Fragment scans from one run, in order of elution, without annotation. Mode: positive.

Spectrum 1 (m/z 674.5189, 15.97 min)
1. 95.0818 / 5
2. 97.0989 / 6
3. 109.0991 / 12
4. 123.1148 / 4
5. 125.0934 / 6
6. 155.1023 / 6
7. 163.1061 / 6
8. 173.1135 / 5
9. 193.1191 / 7
10. 199.1291 / 12
11. 209.1105 / 5
12. 227.1211 / 4
13. 229.1374 / 20
14. 239.2314 / 9
15. 267.1509 / 21
16. 275.1423 / 5
17. 313.2656 / 100
18. 314.2680 / 11
19. 401.2456 / 8
20. 467.3617 / 13
21. 505.3763 / 9
22. 674.5123 / 4

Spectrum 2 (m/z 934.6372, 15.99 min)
1. 219.1680 / 21
2. 415.1650 / 44
3. 471.2260 / 62
4. 472.2306 / 9
5. 527.2879 / 100
6. 528.2916 / 21
7. 563.2139 / 11
8. 581.2243 / 45
9. 582.2308 / 8
10. 583.3473 / 18
11. 619.2750 / 12
12. 637.2855 / 67
13. 638.2890 / 17
14. 639.4103 / 14
15. 675.3355 / 17
16. 693.3464 / 79
17. 694.3488 / 23
18. 731.3984 / 23
19. 732.4035 / 7
20. 749.4073 / 100
21. 750.4114 / 31
22. 805.4709 / 21

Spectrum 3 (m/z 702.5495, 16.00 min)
1. 95.0835 / 11
2. 109.0982 / 11
3. 121.0969 / 9
4. 137.0926 / 9
5. 139.1087 / 11
6. 155.1029 / 10
7. 209.1132 / 7
8. 229.1369 / 13
9. 239.1211 / 8
10. 241.1369 / 42
11. 255.1509 / 11
12. 259.2008 / 12
13. 267.2632 / 9
14. 275.1939 / 7
15. 283.1455 / 10
16. 341.2959 / 100
17. 342.2990 / 12
18. 349.2253 / 7
19. 495.3925 / 48
20. 496.3941 / 10
21. 507.3907 / 16
22. 617.5005 / 12

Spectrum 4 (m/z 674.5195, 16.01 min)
1. 81.0322 / 4
2. 81.0683 / 4
3. 83.0840 / 5
4. 95.0830 / 5
5. 97.0990 / 7
6. 109.0988 / 4
7. 125.0929 / 5
8. 153.1239 / 3
9. 163.1077 / 9
10. 191.1021 / 3
11. 193.1176 / 14
12. 199.1276 / 13
13. 209.1116 / 6
14. 239.2298 / 8
15. 267.1521 / 39
16. 268.1553 / 3
17. 283.1469 / 6
18. 313.2658 / 100
19. 314.2689 / 13
20. 401.2436 / 18
21. 505.3745 / 16
22. 639.4684 / 3

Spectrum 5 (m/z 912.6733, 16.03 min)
1. 81.0665 / 29
2. 85.0626 / 35
3. 95.0831 / 37
4. 109.0985 / 38
5. 121.0976 / 26
6. 133.0999 / 25
7. 135.1128 / 37
8. 147.1130 / 24
9. 165.1237 / 26
10. 249.1774 / 100
11. 251.1959 / 51
12. 267.1878 / 38
13. 309.2337 / 26
14. 323.2140 / 25
15. 441.3580 / 76
16. 491.3585 / 32
17. 507.3538 / 32
18. 523.3478 / 42
19. 543.4284 / 45
20. 559.4271 / 40
21. 575.4155 / 94
22. 591.4105 / 29

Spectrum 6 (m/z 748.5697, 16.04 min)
1. 95.0843 / 29
2. 109.0983 / 45
3. 119.0830 / 33
4. 121.0970 / 52
5. 123.1127 / 27
6. 133.0981 / 28
7. 135.1134 / 36
8. 149.1287 / 32
9. 159.1124 / 27
10. 161.1277 / 61
11. 175.1440 / 82
12. 177.1585 / 41
13. 187.1428 / 49
14. 189.1588 / 91
15. 201.1571 / 38
16. 203.1748 / 51
17. 217.1903 / 28
18. 243.2039 / 97
19. 393.3427 / 63
20. 421.3350 / 100
21. 455.3432 / 32
22. 645.5121 / 27

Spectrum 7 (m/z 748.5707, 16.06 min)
1. 107.0824 / 31
2. 109.0989 / 37
3. 121.0985 / 44
4. 135.1142 / 35
5. 147.1136 / 34
6. 149.1290 / 24
7. 159.1125 / 26
8. 161.1290 / 59
9. 175.1439 / 68
10. 177.1583 / 39
11. 187.1438 / 36
12. 189.1587 / 100
13. 201.1587 / 34
14. 203.1738 / 56
15. 215.1750 / 25
16. 243.2044 / 77
17. 393.3398 / 54
18. 403.3257 / 30
19. 421.3358 / 92
20. 427.3460 / 25
21. 437.3291 / 29
22. 645.5066 / 36

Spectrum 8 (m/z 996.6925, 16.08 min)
1. 81.0684 / 58
2. 93.0675 / 86
3. 95.0829 / 87
4. 97.0632 / 59
5. 105.0678 / 46
6. 109.0619 / 48
7. 109.0990 / 100
8. 117.0672 / 56
9. 119.0820 / 87
10. 121.0984 / 57
11. 131.0824 / 62
12. 133.0972 / 68
13. 137.0915 / 42
14. 145.0983 / 72
15. 147.1127 / 47
16. 149.0916 / 49
17. 159.1143 / 64
18. 171.1110 / 42
19. 239.2276 / 52
20. 273.1779 / 98
21. 313.2653 / 64
22. 467.3581 / 69

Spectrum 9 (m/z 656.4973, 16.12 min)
1. 95.0830 / 9
2. 109.0971 / 12
3. 121.0995 / 12
4. 135.1128 / 10
5. 137.0572 / 15
6. 203.1743 / 16
7. 227.1212 / 10
8. 249.1768 / 9
9. 277.1720 / 100
10. 291.1913 / 10
11. 295.1819 / 9
12. 313.2649 / 93
13. 314.2679 / 15
14. 325.2809 / 11
15. 351.2072 / 43
16. 383.2351 / 9
17. 407.3574 / 20
18. 441.3587 / 36
19. 442.3695 / 9
20. 589.4328 / 92
21. 590.4380 / 17
22. 621.4547 / 16

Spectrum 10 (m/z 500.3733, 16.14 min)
1. 83.0841 / 2
2. 173.0553 / 3
3. 187.0712 / 15
4. 197.0548 / 20
5. 198.0591 / 2
6. 199.0699 / 3
7. 215.0653 / 9
8. 225.0856 / 5
9. 449.3299 / 100
10. 450.3334 / 21

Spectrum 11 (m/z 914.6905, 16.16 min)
1. 81.0670 / 36
2. 95.0829 / 74
3. 107.0813 / 20
4. 109.0986 / 46
5. 121.0973 / 16
6. 123.1138 / 27
7. 135.1134 / 43
8. 147.1134 / 35
9. 153.1221 / 17
10. 165.1229 / 19
11. 183.1332 / 23
12. 235.1995 / 38
13. 251.1935 / 46
14. 257.1685 / 25
15. 309.2347 / 25
16. 409.2855 / 22
17. 491.3611 / 100
18. 492.3603 / 17
19. 505.3759 / 16
20. 507.3537 / 45
21. 543.4297 / 42
22. 559.4228 / 59

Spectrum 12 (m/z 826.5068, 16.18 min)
1. 83.0470 / 7
2. 109.0972 / 10
3. 163.0717 / 6
4. 267.1677 / 9
5. 283.1610 / 31
6. 285.1782 / 6
7. 293.1492 / 10
8. 301.1720 / 8
9. 311.1561 / 95
10. 312.1581 / 13
11. 329.1659 / 58
12. 330.1704 / 7
13. 347.1771 / 6
14. 353.1679 / 8
15. 371.1752 / 100
16. 372.1800 / 10
17. 389.1842 / 29
18. 431.1960 / 28
19. 467.3619 / 8
20. 567.3876 / 15
21. 687.4289 / 85
22. 688.4335 / 26

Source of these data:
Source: Euphorbia cyparissias
Acquired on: Maxis II q-TOF
Preparation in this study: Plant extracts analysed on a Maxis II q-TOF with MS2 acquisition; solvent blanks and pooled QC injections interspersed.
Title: Various plant parts
